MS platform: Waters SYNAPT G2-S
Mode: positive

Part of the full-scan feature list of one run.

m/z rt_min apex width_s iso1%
494.5662 0.90 4.2e3 22 -
593.3592 0.91 5.1e4 85 -
437.2967 0.93 2.7e4 29 -
438.1903 0.93 8.7e3 24 -
437.1794 0.93 7.6e3 7 -
401.2347 0.93 4.4e3 8 -
596.3628 0.93 4.2e3 20 -
442.3892 0.93 3.3e3 14 -
438.1740 0.95 1.3e4 9 -
191.1433 0.95 3.3e3 10 -
511.3350 0.98 5.7e3 14 -
136.9903 0.98 5.0e3 58 -
683.3155 0.98 4.0e3 10 -
594.3618 1.00 2.5e4 83 -
437.8170 1.00 7.0e3 6 -
483.2440 1.00 5.7e3 49 -
696.6464 1.00 4.3e3 23 -
1025.7314 1.00 3.4e3 12 -
437.2042 1.02 5.1e3 14 -
439.3797 1.03 4.0e3 10 -
673.3764 1.03 3.9e3 4 -
631.3158 1.05 7.8e3 63 -
437.4778 1.05 5.6e3 13 -
340.1711 1.05 4.9e3 42 -
463.2666 1.07 1.0e4 65 -
637.4128 1.07 5.9e3 30 -
909.6480 1.07 4.0e3 40 -
437.6093 1.07 3.7e3 8 -
608.3914 1.07 3.5e3 9 -
429.2296 1.09 6.3e3 11 -
463.3997 1.09 3.8e3 22 -
457.0961 1.09 3.7e3 9 -
680.6179 1.09 3.7e3 31 -
578.5215 1.09 3.4e3 18 -
296.2005 1.10 4.3e3 45 -
365.2664 1.14 9.7e3 21 -
327.2229 1.14 7.8e3 12 -
401.2358 1.14 3.8e3 7 -
846.6509 1.16 4.1e3 23 -
626.5718 1.16 3.5e3 36 -
191.1439 1.16 3.5e3 21 -
632.3190 1.17 4.2e3 26 -
400.2542 1.17 3.8e3 27 -
269.1374 1.17 3.6e3 11 -
552.6359 1.17 3.4e3 9 -
613.8725 1.17 3.4e3 27 -
535.3398 1.19 5.2e3 20 -
471.3116 1.19 4.4e3 8 -
425.3761 1.19 4.1e3 6 -
296.2952 1.19 3.6e3 11 -
414.4311 1.19 3.0e3 8 -
443.2236 1.21 5.8e3 22 -
881.7552 1.21 3.4e3 9 -
593.4258 1.22 4.8e3 25 -
393.2184 1.22 4.7e3 24 -
311.1880 1.22 4.5e3 13 -
315.1792 1.22 4.3e3 6 -
617.5129 1.22 3.8e3 11 -
775.8397 1.22 3.6e3 13 -
468.3883 1.22 3.4e3 8 -
904.8309 1.22 3.2e3 17 -
449.3717 1.24 5.8e3 27 -
314.1434 1.24 4.6e3 39 -
327.2281 1.26 7.8e3 25 -
383.2124 1.26 6.3e3 73 -
462.2442 1.26 5.8e3 20 -
442.3892 1.26 3.7e3 25 -
238.8331 1.26 3.4e3 14 -
171.1000 1.26 3.3e3 12 -
879.7428 1.29 4.3e3 34 -
453.3646 1.29 4.2e3 12 -
88.9692 1.29 3.5e3 19 -
607.3947 1.31 6.1e3 70 -
421.3389 1.31 5.5e3 21 -
539.3524 1.31 5.2e3 28 -
547.2344 1.31 3.9e3 12 -
612.5054 1.31 3.9e3 20 -
328.1658 1.33 3.5e3 15 -
654.6021 1.34 3.8e3 40 -
621.4234 1.36 3.6e3 14 -
553.3900 1.38 6.2e3 24 -
507.4360 1.40 5.1e3 25 -
683.3189 1.40 5.1e3 6 -
521.2438 1.40 4.0e3 15 -
578.5215 1.40 3.7e3 7 -
1025.7321 1.40 3.6e3 19 -
511.3414 1.41 6.0e3 8 -
775.8404 1.41 3.9e3 7 -
299.2595 1.41 3.8e3 9 -
747.4892 1.41 3.2e3 11 -
255.2323 1.45 3.7e3 45 -
539.3971 1.47 7.0e3 49 -
325.1646 1.47 4.7e3 39 -
573.4352 1.47 3.9e3 43 -
552.6357 1.48 4.0e3 28 -
467.4100 1.48 3.5e3 15 -
511.3262 1.50 1.3e4 55 -
410.3269 1.50 3.9e3 15 -
411.3479 1.50 3.7e3 34 -
369.1865 1.52 4.7e3 30 -
